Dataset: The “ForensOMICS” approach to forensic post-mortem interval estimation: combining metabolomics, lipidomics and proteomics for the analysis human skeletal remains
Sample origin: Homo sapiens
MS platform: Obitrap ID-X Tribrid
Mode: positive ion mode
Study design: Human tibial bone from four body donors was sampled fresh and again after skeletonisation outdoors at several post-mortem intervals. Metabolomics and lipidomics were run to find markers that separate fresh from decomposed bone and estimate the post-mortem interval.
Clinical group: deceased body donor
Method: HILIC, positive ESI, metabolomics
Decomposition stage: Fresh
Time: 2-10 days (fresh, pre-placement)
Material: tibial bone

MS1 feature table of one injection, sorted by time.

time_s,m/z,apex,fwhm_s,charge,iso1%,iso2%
311,437.2347,8.7e4,4,-,-,-
311,740.4620,8.4e4,8,-,-,-
311,393.2090,7.8e4,6,-,-,-
311,597.0450,6.7e4,13,-,-,-
311,481.2610,6.1e4,5,-,-,-
311,554.3913,5.9e4,10,-,-,-
311,815.0749,5.9e4,9,-,-,-
311,409.1828,4.8e4,7,-,-,-
313,173.4592,2.2e5,2,-,-,-
313,289.0458,2.2e5,5,-,-,-
313,271.1391,1.9e5,7,-,-,-
313,293.1210,1.9e5,8,-,-,-
313,114.0507,1.8e5,5,-,-,-
313,607.0933,1.6e5,3,-,-,-
313,778.5457,1.4e5,3,-,-,-
313,822.0698,1.3e5,10,-,-,-
313,291.0440,1.1e5,5,-,-,-
313,819.5083,1.1e5,14,-,-,-
313,384.1983,1.1e5,4,-,-,-
313,174.1230,1.0e5,6,-,-,-
313,863.5335,9.8e4,5,-,-,-
313,880.6126,9.3e4,7,-,-,-
313,612.4256,9.1e4,4,-,-,-
313,700.5546,8.7e4,25,-,-,-
313,536.4019,8.3e4,7,-,-,-
313,611.0514,7.8e4,6,-,-,-
313,228.1212,7.5e4,5,-,-,-
313,651.1195,7.5e4,3,-,-,-
313,480.4247,6.9e4,31,-,-,-
313,625.7269,6.8e4,23,-,-,-
313,644.4078,6.8e4,2,-,-,-
313,253.1284,6.4e4,8,-,-,-
313,345.2305,5.8e4,12,-,-,-
313,151.1435,3.2e5,6,-,-,-
313,114.4097,1.4e5,5,-,-,-
313,113.7232,1.3e5,5,-,-,-
313,114.0744,8.9e4,6,-,-,-
313,254.1126,5.8e4,8,-,-,-
313,572.9319,5.3e4,14,-,-,-
314,114.4116,5.6e4,3,-,-,-
314,113.7216,4.9e4,7,-,-,-
315,114.0611,2.9e5,5,-,-,-
315,621.7681,1.0e5,5,-,-,-
315,467.3000,1.0e5,10,-,-,-
315,523.6680,6.4e4,15,-,-,-
315,965.7145,5.3e4,10,-,-,-
315,784.4875,5.3e4,21,-,-,-
315,666.1287,4.9e4,11,-,-,-
315,600.3808,4.6e4,8,-,-,-
317,836.0850,2.4e5,11,-,-,-
317,777.5419,2.4e5,20,-,-,-
317,799.5552,1.9e5,19,-,-,-
317,858.0978,1.9e5,10,-,-,-
317,880.1113,1.7e5,7,-,-,-
317,550.4174,1.6e5,21,-,-,-
317,482.4040,1.4e5,14,1,26,-
317,552.3503,1.2e5,11,-,-,-
317,477.3088,1.2e5,8,-,-,-
317,656.5288,1.1e5,5,-,-,-
317,567.3600,1.1e5,12,-,-,-
317,843.5804,1.1e5,9,-,-,-
317,793.0619,9.7e4,3,-,-,-
317,923.6354,8.9e4,12,-,-,-
317,636.7781,8.6e4,7,-,-,-
317,865.5940,8.4e4,10,-,-,-
317,735.0207,8.4e4,2,-,-,-
317,468.3883,7.6e4,47,-,-,-
317,888.1089,6.1e4,12,-,-,-
317,284.2057,6.1e4,6,-,-,-
317,204.1335,5.9e4,5,-,-,-
317,328.2319,5.9e4,12,-,-,-
317,368.1924,5.3e4,7,-,-,-
317,390.1744,5.3e4,7,-,-,-
317,701.5587,4.7e4,11,-,-,-
318,680.4775,5.3e4,12,-,-,-
319,214.1179,3.0e5,6,-,-,-
319,236.0998,5.9e4,6,-,-,-
319,197.0914,5.2e4,6,-,-,-
319,690.9938,4.8e4,8,-,-,-
319,533.8409,4.8e4,11,-,-,-
320,226.0791,8.5e4,8,-,-,-
320,289.0397,5.6e4,6,-,-,-
320,483.1864,8.8e4,9,-,-,-
321,708.5093,5.1e4,6,1,47,-
322,173.4596,1.8e5,3,-,-,-
322,124.0864,5.6e4,7,-,-,-
323,337.1472,8.7e4,6,-,-,-
323,611.0522,8.6e4,4,3,67,-
323,563.7357,8.4e4,11,-,-,-
323,252.0947,7.7e4,3,-,-,-
323,298.1388,7.5e4,8,-,-,-
323,597.7493,7.5e4,9,-,-,-
323,773.6158,7.1e4,7,-,-,-
323,506.3913,6.6e4,9,-,-,-
323,609.3852,6.2e4,14,-,-,-
323,315.1653,5.5e4,4,-,-,-
323,104.1003,1.2e5,5,-,-,-
323,286.1864,6.7e4,6,-,-,-
323,323.1315,6.2e4,5,-,-,-
323,309.1157,5.2e4,4,-,-,-
